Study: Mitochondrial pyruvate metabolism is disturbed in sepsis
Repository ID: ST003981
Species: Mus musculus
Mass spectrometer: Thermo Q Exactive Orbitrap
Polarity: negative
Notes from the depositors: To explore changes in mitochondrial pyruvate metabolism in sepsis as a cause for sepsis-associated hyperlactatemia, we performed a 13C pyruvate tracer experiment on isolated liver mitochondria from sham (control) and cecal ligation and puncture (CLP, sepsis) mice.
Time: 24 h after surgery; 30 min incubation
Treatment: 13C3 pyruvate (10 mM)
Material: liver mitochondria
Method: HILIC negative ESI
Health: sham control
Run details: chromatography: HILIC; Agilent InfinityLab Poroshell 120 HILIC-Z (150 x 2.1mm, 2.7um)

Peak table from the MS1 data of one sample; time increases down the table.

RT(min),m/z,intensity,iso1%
29.74,439.316,1.0e6,-
29.74,503.264,5.9e5,-
29.74,269.186,5.2e5,-
29.76,327.178,8.7e5,-
29.76,557.279,8.4e5,-
29.76,379.294,8.0e5,-
29.76,661.383,7.7e5,34
29.76,206.162,7.4e5,-
29.76,165.041,5.8e5,-
29.77,262.180,6.6e5,-
29.77,360.227,6.5e5,-
29.78,295.226,8.3e6,19
29.78,578.490,7.2e5,-
29.80,414.284,8.1e5,-
29.81,381.282,7.7e5,-
29.84,413.300,1.2e7,24
29.84,389.255,1.5e6,-
29.84,346.248,1.1e6,-
29.84,542.453,4.8e5,-
29.85,139.076,1.9e6,-
29.86,463.147,6.2e5,-
29.86,249.185,6.0e6,19
29.87,330.227,1.1e6,-
29.87,399.285,9.4e5,-
29.88,453.332,1.5e6,-
29.88,621.304,9.6e5,-
29.88,320.198,7.5e5,-
29.89,391.253,4.7e5,-
29.92,817.499,9.8e5,-
29.92,227.212,6.2e5,-
29.92,429.332,4.7e5,-
29.93,99.009,7.9e5,-
29.94,461.150,4.6e6,-
29.94,296.221,2.6e6,19
29.95,433.306,1.7e6,29
29.95,437.106,1.3e6,-
29.95,439.103,4.7e5,-
29.96,818.502,4.9e5,-
29.98,462.150,7.8e5,-
29.98,533.288,6.1e5,-
29.99,297.253,6.0e5,-
30.00,397.305,1.7e6,-
30.00,485.358,1.1e6,-
30.01,337.203,1.1e7,17
30.01,467.348,1.5e6,27
30.01,407.326,8.5e5,31
30.02,571.288,4.7e6,27
30.02,550.458,6.4e5,41
30.02,301.058,5.1e5,-
30.06,271.227,1.2e7,-
30.06,480.308,1.1e6,-
30.06,483.343,9.2e5,-
30.07,342.263,1.2e6,22
30.08,299.257,1.6e6,-
30.08,213.185,1.5e6,-
30.08,557.288,7.4e5,31
30.08,356.234,4.7e5,-
30.09,272.230,2.1e6,-
30.09,381.282,1.3e6,-
30.11,284.222,1.0e7,-
30.11,380.278,5.5e6,-
30.11,769.500,1.4e6,-
30.11,496.267,1.1e6,-
30.11,269.186,5.2e5,-
30.11,531.317,5.1e5,-
30.12,401.129,2.4e6,-
30.12,505.300,1.3e6,25
30.12,434.236,1.0e6,31
30.12,483.272,1.0e6,24
30.13,345.241,4.2e6,24
30.14,285.225,1.7e6,-
30.15,509.288,9.7e6,28
30.16,299.232,3.3e6,17
30.16,429.295,1.3e6,-
30.18,370.277,5.9e5,-
30.19,339.197,9.9e6,20
30.19,381.229,8.3e6,18
30.19,321.241,2.1e6,-
30.19,376.268,1.8e6,-
30.19,653.300,5.1e5,45
30.20,142.123,3.7e6,-
30.20,197.154,1.4e6,-
30.20,351.252,1.3e6,25
30.20,377.271,1.1e6,-
30.21,376.260,1.8e6,20
30.21,386.289,1.1e6,-
30.21,424.341,1.1e6,25
30.21,368.278,9.3e5,-
30.22,597.304,3.0e6,30
30.22,405.285,1.0e6,24
30.22,405.310,5.0e5,-
30.25,354.262,1.4e7,21
30.27,393.310,1.7e6,29
30.27,370.342,5.5e5,-
30.27,340.283,4.9e5,-
30.28,425.256,4.7e6,20
30.28,430.364,2.0e6,29
30.28,319.226,1.3e6,23
30.28,770.503,7.2e5,-
30.28,275.200,6.9e5,-
30.28,487.353,5.1e5,-
30.31,99.009,7.2e5,-
30.31,559.304,6.1e5,-
30.32,431.311,1.0e6,25
30.32,478.328,6.2e5,-
30.33,469.283,2.4e6,25
30.35,297.242,9.9e6,19
30.36,418.306,5.0e5,-
30.37,196.170,1.7e6,14
30.37,361.185,5.7e5,-
30.37,213.074,5.4e5,-
30.39,114.092,1.5e6,-
30.39,513.309,1.3e6,26
30.39,409.234,6.3e5,-
30.40,496.411,1.5e6,32
30.40,304.226,6.8e5,-
30.40,426.368,4.6e5,-
30.42,406.269,1.3e6,23
30.42,429.351,1.1e6,-
30.42,441.368,4.8e5,-
30.43,321.208,1.1e6,18
30.43,557.336,5.9e5,-
30.44,239.201,1.8e6,-
30.44,346.248,1.7e6,22
30.44,404.303,5.7e5,-
30.45,428.348,4.0e6,-
30.46,368.326,2.3e6,22
30.46,401.300,1.4e6,-
30.46,272.222,7.3e5,-
30.46,393.268,6.3e5,-
30.47,415.316,1.2e7,-
30.47,413.337,1.2e6,28
30.48,416.300,1.4e6,25
30.48,286.237,5.1e5,-
30.49,227.212,5.9e6,15
30.49,427.316,5.2e6,23
30.49,391.272,2.0e6,-
30.49,403.272,1.3e6,21
30.49,353.315,4.7e5,-
30.50,416.319,3.0e6,19
30.51,139.076,9.3e5,-
30.53,240.232,9.3e5,-
30.54,158.118,9.4e6,-
30.54,283.238,4.3e6,17
30.54,248.201,8.6e5,-
30.54,99.009,7.1e5,-
30.55,413.373,5.5e6,25
30.56,253.364,9.0e6,-
30.57,392.290,5.2e6,-
30.57,422.326,1.2e6,28
30.57,159.122,8.4e5,-
30.57,643.318,1.6e6,36
30.57,501.353,7.8e5,30
30.58,586.645,5.2e5,-
30.58,477.309,4.7e5,-
30.60,253.364,1.1e7,-
30.60,393.293,5.0e5,-
30.61,340.283,5.3e5,-
30.62,619.318,1.6e6,-
30.62,415.352,5.5e5,-
30.63,526.458,1.5e6,32
30.63,445.319,4.6e5,-
30.64,252.357,1.6e6,-
30.65,115.919,5.9e5,-
30.67,424.341,1.7e6,29
30.67,810.526,1.4e6,-
30.68,253.364,1.0e7,-
30.68,468.380,1.1e6,-
30.68,408.358,7.7e5,24
30.68,620.321,5.6e5,-
30.70,325.215,4.6e6,24
30.70,213.074,4.8e5,-
30.71,439.321,1.3e6,-
30.71,627.498,1.3e6,-
30.72,241.216,5.2e6,15
30.72,172.098,3.1e6,9
30.72,417.331,2.9e6,-
30.72,369.274,1.4e6,27
30.72,99.009,7.8e5,-
30.72,486.390,6.4e5,-
30.73,338.268,7.7e5,-
30.73,323.257,6.3e5,-
30.73,125.097,5.4e5,-
30.75,602.328,4.6e5,-
30.77,403.316,9.1e5,-
30.78,483.379,2.6e6,31
30.78,99.009,7.6e5,-
30.78,418.335,7.3e5,-
30.79,353.267,9.8e5,25
30.79,499.338,5.7e5,-
30.79,419.318,4.7e5,-
30.80,427.389,1.4e7,27
30.80,355.294,6.5e6,20
30.80,530.369,8.8e5,32
30.80,423.357,6.0e5,-
30.80,687.519,5.2e5,-
30.81,318.242,4.0e6,19
30.81,254.248,2.2e6,22
30.81,299.269,1.4e6,-
30.81,324.252,5.7e5,-
